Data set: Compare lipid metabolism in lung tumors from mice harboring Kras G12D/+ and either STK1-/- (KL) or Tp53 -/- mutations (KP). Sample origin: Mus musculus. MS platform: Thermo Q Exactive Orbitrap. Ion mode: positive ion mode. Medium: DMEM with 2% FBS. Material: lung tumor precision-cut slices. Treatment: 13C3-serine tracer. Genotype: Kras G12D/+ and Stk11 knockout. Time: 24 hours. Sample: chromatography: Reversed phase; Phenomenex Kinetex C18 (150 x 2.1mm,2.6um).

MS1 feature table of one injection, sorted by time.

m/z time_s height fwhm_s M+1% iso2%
1592.238 759 6.5e5 3 - -
855.811 759 6.4e5 3 - -
629.550 759 6.0e5 6 - -
835.668 760 4.4e6 7 55 -
798.541 760 3.0e6 6 60 -
1608.229 760 1.3e6 5 87 53
1480.111 760 9.1e5 11 104 -
1108.772 760 8.7e5 8 - -
1325.867 760 5.8e5 4 - -
815.554 760 5.8e5 15 - -
687.496 760 2.2e6 5 47 -
524.540 760 2.0e6 5 43 -
703.574 760 1.6e6 10 - -
548.540 761 5.6e6 5 43 19
1558.214 761 3.6e6 9 97 53
1538.152 761 2.5e6 6 - -
647.503 761 2.3e6 6 50 -
1134.788 761 1.6e6 6 68 39
551.503 761 8.2e5 28 - -
1464.136 761 7.0e5 4 - -
1577.221 761 6.7e5 4 - -
633.528 761 5.2e6 8 23 -
1574.210 761 4.6e6 4 72 48
566.551 761 4.4e6 5 45 22
1508.199 761 3.9e6 5 98 40
1540.166 761 2.3e6 10 - -
1483.186 761 1.6e6 6 59 -
624.236 761 8.1e5 6 - -
964.782 762 7.6e5 10 91 -
765.525 762 5.9e5 4 - -
910.823 762 5.7e5 7 - -
720.555 762 5.8e6 7 46 15
1496.162 762 5.2e6 7 80 43
1582.216 762 2.0e6 9 - -
711.629 762 6.0e5 3 - -
825.620 763 5.2e6 6 27 -
1539.155 763 2.3e6 6 - -
591.498 763 2.2e6 14 50 -
1530.123 763 1.8e6 9 69 -
1549.197 763 1.4e6 14 - -
